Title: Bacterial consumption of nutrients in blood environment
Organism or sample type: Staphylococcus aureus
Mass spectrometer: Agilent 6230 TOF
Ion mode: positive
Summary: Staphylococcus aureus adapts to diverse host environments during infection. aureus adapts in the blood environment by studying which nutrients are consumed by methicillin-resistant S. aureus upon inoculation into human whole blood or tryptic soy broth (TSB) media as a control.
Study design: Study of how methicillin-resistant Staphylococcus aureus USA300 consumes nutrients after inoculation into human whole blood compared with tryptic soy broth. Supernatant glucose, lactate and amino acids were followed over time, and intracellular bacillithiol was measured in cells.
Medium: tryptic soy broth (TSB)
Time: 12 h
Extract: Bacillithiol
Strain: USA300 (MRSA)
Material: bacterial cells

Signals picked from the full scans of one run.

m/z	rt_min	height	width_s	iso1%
114.886	8.93	6.7e3	26	-
547.363	8.93	6.5e3	18	-
258.898	8.93	5.8e3	29	-
383.005	8.93	5.6e3	29	-
394.151	8.95	3.5e4	16	18
371.253	8.95	3.2e4	8	27
315.028	8.95	2.0e4	34	-
378.182	8.95	1.6e4	11	-
517.247	8.95	1.4e4	15	-
264.204	8.95	1.4e4	12	-
459.319	8.95	1.0e4	39	-
124.020	8.95	7.6e3	35	-
515.172	8.95	7.3e3	36	-
503.344	8.95	7.1e3	41	-
230.190	8.95	7.0e3	9	-
114.896	8.95	6.9e3	32	-
383.016	8.95	6.8e3	32	-
854.325	8.95	6.4e3	38	-
258.909	8.95	6.2e3	35	-
810.299	8.95	5.6e3	33	-
263.205	8.97	3.3e4	11	-
277.222	8.97	3.0e4	9	-
533.210	8.97	1.5e4	15	26
416.132	8.97	1.5e4	17	-
248.204	8.97	1.5e4	10	-
278.219	8.97	1.4e4	65	-
190.920	8.97	1.3e4	34	-
112.055	8.97	1.3e4	18	-
432.106	8.97	1.1e4	12	-
124.927	8.97	9.5e3	14	-
281.218	8.97	8.7e3	7	-
206.894	8.97	5.7e3	9	-
689.298	8.98	7.1e3	38	-
199.123	9.00	1.6e4	16	-
549.182	9.00	1.1e4	11	-
207.177	9.00	6.7e3	12	-
357.091	9.02	2.9e4	9	12
240.012	9.02	1.6e4	11	-
308.000	9.02	1.2e4	9	-
489.327	9.02	7.0e3	29	-
666.261	9.02	6.8e3	10	-
216.003	9.02	6.0e3	12	-
409.105	9.03	1.4e4	11	-
292.026	9.03	1.3e4	11	-
542.156	9.03	7.8e3	7	-
375.988	9.03	6.0e3	7	-
214.008	9.05	1.2e4	11	-
425.078	9.05	8.2e3	10	-
347.061	9.05	5.8e3	8	-
474.169	9.07	3.4e4	9	19
526.182	9.07	1.8e4	9	-
659.236	9.07	6.2e3	7	-
643.259	9.08	1.4e4	10	31
331.087	9.08	1.3e4	10	-
591.246	9.08	1.3e4	7	30
464.142	9.08	6.0e3	8	-
650.286	9.10	1.6e4	13	-
760.336	9.10	1.0e4	11	-
767.362	9.10	9.6e3	16	43
333.086	9.10	5.6e3	10	-
692.349	9.12	3.4e4	11	32
448.166	9.12	1.6e4	19	19
565.245	9.12	1.4e4	17	-
628.298	9.12	1.2e4	22	-
624.359	9.13	2.3e4	10	33
809.422	9.13	1.1e4	8	38
682.321	9.13	1.1e4	13	34
741.440	9.15	8.5e3	7	43
590.350	9.15	7.5e3	12	-
884.438	9.15	6.8e3	12	52
858.516	9.15	6.5e3	6	48
799.398	9.15	5.5e3	10	-
356.192	9.17	3.9e4	22	-
608.389	9.17	2.4e4	10	36
842.543	9.17	2.3e4	7	42
959.619	9.17	1.5e4	7	52
910.529	9.17	9.2e3	8	46
729.406	9.17	7.6e3	12	46
861.438	9.17	7.1e3	13	60
703.485	9.17	6.4e3	7	-
612.330	9.18	2.0e4	15	29
783.429	9.18	1.0e4	10	35
900.498	9.18	5.7e3	8	-
793.452	9.20	2.4e4	11	36
868.464	9.20	1.4e4	12	39
666.347	9.23	2.0e4	13	33
357.196	9.23	7.8e3	23	-
744.357	9.25	1.8e4	17	45
267.213	9.25	8.3e3	24	-
751.387	9.27	1.5e4	16	39
549.270	9.28	2.5e4	17	28
627.285	9.28	2.1e4	18	-
516.218	9.28	1.7e4	6	-
617.261	9.30	6.0e3	16	-
315.113	9.32	2.4e4	16	15
500.228	9.32	2.1e4	10	30
166.056	9.32	5.8e3	6	-
510.208	9.33	1.9e4	21	25
575.193	9.33	6.7e3	10	-
177.162	9.35	4.7e4	12	-
634.312	9.35	2.6e4	18	31
432.192	9.35	2.5e4	17	22
276.050	9.35	1.4e4	13	-
393.131	9.35	1.4e4	19	-
295.218	9.37	1.6e4	35	-
221.192	9.37	9.2e3	13	-
317.111	9.37	8.3e3	16	-
524.385	9.37	5.8e3	27	-
399.128	9.38	3.0e4	25	-
198.031	9.38	2.1e4	12	-
488.329	9.38	2.0e4	15	36
346.233	9.38	8.8e3	12	-
458.115	9.38	7.4e3	11	-
200.023	9.38	7.3e3	9	-
266.021	9.38	5.9e3	11	-
517.242	9.40	3.3e4	34	24
364.253	9.40	2.9e4	15	24
400.155	9.40	2.5e4	11	-
358.240	9.40	2.5e4	16	28
275.217	9.40	7.9e3	6	-
81.988	9.42	1.8e4	38	-
147.979	9.42	8.6e3	28	-
334.193	9.42	7.2e3	7	-
334.237	9.42	6.8e3	5	-
248.201	9.43	1.8e4	12	-
230.186	9.43	8.5e3	24	-
281.215	9.43	7.8e3	9	-
472.366	9.43	7.5e3	14	-
121.016	9.45	4.8e4	36	-
155.062	9.45	4.0e4	77	-
106.950	9.45	1.2e4	24	-
96.078	9.45	1.0e4	49	-
164.999	9.45	9.1e3	64	-
290.213	9.47	1.2e4	11	-
299.145	9.47	8.4e3	12	-
624.341	9.47	8.3e3	14	-
322.186	9.47	6.6e3	22	-
176.143	9.48	3.3e4	28	-
229.156	9.48	1.3e4	12	-
299.052	9.48	1.2e4	10	-
162.147	9.48	6.8e3	14	-
96.922	9.48	6.8e3	18	-
413.330	9.48	5.9e3	8	-
283.078	9.50	3.2e4	9	-
606.294	9.50	2.3e4	26	38
74.061	9.50	2.2e4	69	-
284.177	9.50	2.1e4	12	-
99.003	9.50	1.9e4	31	-
345.230	9.50	1.1e4	11	-
98.009	9.50	9.2e3	30	-
202.220	9.50	8.3e3	125	-
80.992	9.50	8.1e3	42	-
380.218	9.50	8.1e3	19	-
173.130	9.50	7.3e3	12	-
265.188	9.50	6.7e3	9	-
290.165	9.50	6.7e3	8	-
199.995	9.50	6.5e3	4	-
178.138	9.52	3.4e4	34	-
380.345	9.52	5.9e3	352	-
182.061	9.53	1.1e4	11	-
370.226	9.53	9.1e3	71	-
203.155	9.53	8.5e3	11	-
399.255	9.53	6.8e3	34	-
207.116	9.55	1.8e4	10	-
148.120	9.55	1.5e4	43	-
552.286	9.55	8.2e3	38	-
678.321	9.55	7.2e3	37	-
224.129	9.57	1.2e4	13	-
369.254	9.57	1.1e4	15	-
234.186	9.57	1.1e4	17	-
98.096	9.57	8.7e3	28	-
167.095	9.57	8.1e3	60	-
312.118	9.57	8.0e3	63	-
397.251	9.57	7.8e3	5	-
266.167	9.57	6.0e3	28	-
416.156	9.57	5.7e3	12	-
516.250	9.58	2.8e4	137	-
158.155	9.58	1.2e4	69	-
87.091	9.60	2.8e4	71	-
488.204	9.60	1.9e4	36	-
473.352	9.60	7.1e3	22	-
143.069	9.62	1.0e4	64	-
400.318	9.62	1.0e4	71	-
321.152	9.62	7.3e3	8	-
228.142	9.63	1.8e4	60	-
108.077	9.63	8.0e3	20	-
286.180	9.63	7.5e3	37	-
222.160	9.63	6.8e3	35	-
254.167	9.65	2.9e4	17	18
264.198	9.65	1.5e4	35	-
444.341	9.65	8.0e3	16	-
940.394	9.65	7.1e3	40	69
761.372	9.65	6.5e3	139	-
200.131	9.67	1.4e4	57	-
676.600	9.67	1.1e4	39	48
301.181	9.67	1.1e4	9	-
87.056	9.67	6.0e3	62	-
184.098	9.68	1.4e4	54	-
301.179	9.68	1.2e4	12	-
94.065	9.68	7.5e3	72	-
531.391	9.68	6.8e3	134	-
215.134	9.68	6.6e3	61	-
505.197	9.68	5.9e3	61	-
218.155	9.70	6.1e3	49	-
369.250	9.72	1.1e4	53	-
144.984	9.72	1.1e4	136	-
206.134	9.73	2.4e4	27	-
88.109	9.73	2.4e4	142	-
186.116	9.73	1.5e4	59	-
203.108	9.73	1.1e4	11	-
195.125	9.73	6.1e3	22	-
603.113	9.73	5.9e3	73	-
523.414	9.75	1.7e4	49	-
142.132	9.75	1.0e4	29	-
524.405	9.75	7.7e3	33	-
630.304	9.75	7.0e3	73	-
586.278	9.75	6.6e3	73	-
638.256	9.75	5.9e3	20	-
673.324	9.77	1.3e4	78	-
299.053	9.77	1.1e4	10	-
382.184	9.77	8.5e3	7	-
715.310	9.77	7.7e3	28	-
444.333	9.77	6.5e3	16	-
551.353	9.77	5.5e3	29	-
277.069	9.78	3.9e4	27	12
321.146	9.78	1.1e4	19	-
619.156	9.78	5.8e3	10	-
262.100	9.80	2.5e4	46	-
737.288	9.80	2.4e4	21	34
759.271	9.80	2.1e4	25	35
349.189	9.80	1.4e4	147	-
256.053	9.80	1.0e4	65	-
717.348	9.80	9.6e3	99	-
135.118	9.80	8.4e3	63	-
1046.399	9.80	6.9e3	71	-
412.223	9.82	2.4e4	16	31
781.252	9.82	1.8e4	25	36
749.297	9.82	1.8e4	66	-
803.234	9.82	1.6e4	28	-
601.114	9.82	1.3e4	68	-
331.215	9.82	9.2e3	16	-
399.203	9.82	8.6e3	64	-
861.191	9.82	7.0e3	38	-
1002.374	9.82	6.5e3	70	-
674.327	9.82	6.3e3	76	-
311.123	9.82	5.6e3	9	-
352.206	9.83	4.0e4	14	-
543.157	9.83	3.0e4	50	-
83.058	9.83	1.8e4	65	-
171.188	9.83	1.5e4	136	-
295.145	9.85	4.8e4	13	18
236.136	9.85	8.4e3	8	-
394.247	9.85	7.9e3	129	-
397.226	9.85	7.2e3	17	-
437.243	9.85	7.1e3	54	-
457.348	9.85	5.9e3	18	-
138.098	9.87	1.3e4	28	-
269.110	9.87	1.0e4	72	-
441.235	9.87	5.8e3	36	-
186.157	9.87	5.8e3	12	-
473.232	9.87	5.7e3	10	-
298.135	9.88	2.8e4	12	21
315.152	9.88	1.6e4	16	-
479.212	9.88	1.0e4	11	-
659.071	9.88	8.5e3	82	-
86.060	9.88	8.0e3	62	-
224.120	9.88	5.9e3	15	-
793.322	9.90	2.0e4	73	-
393.210	9.90	8.2e3	19	-
465.259	9.90	7.9e3	57	-
154.065	9.90	7.5e3	9	-
130.093	9.90	6.8e3	42	-
408.314	9.90	6.3e3	34	-
479.258	9.90	6.3e3	11	-
520.350	9.90	6.2e3	47	-
542.259	9.90	5.5e3	45	-
471.223	9.92	1.1e4	17	40
578.392	9.92	7.0e3	63	-
293.183	9.92	5.8e3	72	-
677.339	9.92	5.5e3	118	-
341.036	9.93	1.1e4	133	-
242.145	9.93	8.6e3	7	-
264.113	9.93	8.4e3	66	-
361.204	9.93	6.0e3	5	-
146.982	9.93	5.8e3	133	-
354.146	9.95	2.8e4	12	22
267.186	9.95	1.5e4	27	-
750.302	9.95	8.1e3	68	-
174.134	9.95	5.7e3	10	-
705.272	9.97	7.7e3	65	-
355.233	9.97	5.8e3	12	-
551.359	9.97	5.6e3	42	-
355.288	9.98	2.3e4	60	-
957.346	9.98	7.5e3	67	-
203.086	9.98	6.6e3	11	-
298.090	10.00	2.9e4	13	-
173.130	10.00	2.2e4	17	-
585.273	10.00	1.6e4	74	-
170.156	10.00	6.3e3	49	-
377.203	10.00	5.5e3	28	-
131.161	10.02	3.6e4	144	-
194.122	10.02	3.1e4	67	-
767.158	10.02	1.4e4	82	-
1089.421	10.02	8.2e3	72	-
802.515	10.02	7.7e3	47	-
266.175	10.02	6.4e3	8	-
149.125	10.02	6.3e3	49	-
481.276	10.02	6.0e3	54	-
214.119	10.02	6.0e3	16	-
539.318	10.02	5.5e3	16	-
493.021	10.02	5.5e3	51	-
196.109	10.03	4.4e4	13	-
412.153	10.03	1.5e4	47	31
313.195	10.03	9.6e3	10	-
190.147	10.03	9.1e3	27	-
69.044	10.03	8.5e3	66	-
195.122	10.03	7.3e3	37	-
422.237	10.03	6.8e3	30	-
524.398	10.03	6.6e3	24	-
369.297	10.03	6.5e3	55	-
327.211	10.03	5.8e3	17	-
213.122	10.03	5.8e3	34	-
132.138	10.05	4.4e4	73	-
415.049	10.05	2.2e4	63	24
399.252	10.05	7.7e3	60	-
825.219	10.05	6.8e3	78	-
454.222	10.05	5.8e3	54	-
769.156	10.07	1.2e4	78	40
247.098	10.07	9.2e3	67	-
431.175	10.07	7.4e3	45	-
473.110	10.07	7.0e3	57	-
389.143	10.08	9.5e3	45	-
360.985	10.08	8.0e3	67	-
229.145	10.08	7.9e3	51	-
258.040	10.08	7.7e3	73	-
353.132	10.08	6.3e3	51	-
241.024	10.08	5.8e3	146	-
214.115	10.08	5.7e3	13	-
217.111	10.10	2.0e4	63	-
498.270	10.10	1.5e4	14	-
1045.396	10.10	1.1e4	71	-
310.203	10.10	7.3e3	14	-
400.992	10.10	7.2e3	109	-
365.197	10.10	6.3e3	28	-
726.464	10.10	5.8e3	37	-
482.281	10.10	5.7e3	50	-
185.119	10.12	1.5e4	70	-
113.107	10.12	8.8e3	45	-
436.216	10.12	7.5e3	55	-
359.139	10.12	6.2e3	41	-
508.242	10.12	5.5e3	33	-
435.207	10.13	2.5e4	54	-
371.125	10.13	2.2e4	47	28
453.217	10.13	1.7e4	66	-
561.238	10.13	1.7e4	56	-
343.236	10.13	1.3e4	11	-
121.975	10.13	1.1e4	145	-
350.333	10.13	1.1e4	351	-
624.339	10.13	9.3e3	108	-
661.069	10.13	5.8e3	101	-
226.158	10.15	2.4e4	16	-
838.350	10.15	1.2e4	73	-
1001.370	10.15	9.6e3	68	-
72.081	10.15	7.7e3	68	-
403.209	10.15	7.7e3	60	-
926.403	10.15	7.2e3	89	-
206.069	10.15	7.0e3	67	-
344.231	10.15	6.8e3	23	-
539.325	10.15	6.0e3	18	-
409.193	10.15	5.6e3	27	-
173.079	10.17	2.3e4	57	-
244.207	10.17	1.8e4	11	-
711.097	10.17	1.2e4	79	37
254.124	10.17	9.2e3	8	-
823.220	10.17	8.4e3	76	-
310.158	10.17	6.8e3	7	-
90.091	10.18	3.5e4	39	-
266.182	10.18	1.9e4	12	-
490.222	10.18	1.5e4	53	30
358.988	10.18	1.3e4	65	-
507.226	10.18	1.3e4	54	-
471.113	10.18	1.1e4	57	-
249.142	10.18	9.7e3	14	-
281.137	10.18	9.5e3	6	-
447.179	10.18	9.5e3	45	-
310.208	10.18	8.4e3	47	-
680.481	10.18	8.1e3	286	-
188.205	10.18	7.9e3	133	-
339.211	10.18	7.1e3	61	-
408.321	10.18	6.3e3	37	-
227.142	10.18	5.5e3	12	-
891.286	10.18	5.5e3	36	-
379.178	10.20	3.4e4	12	23
823.315	10.20	1.8e4	50	-
312.236	10.20	1.3e4	66	-
232.137	10.20	9.4e3	11	-
413.329	10.20	8.1e3	58	-
250.183	10.20	7.8e3	45	-
407.339	10.20	6.5e3	43	-
768.160	10.20	6.3e3	80	-
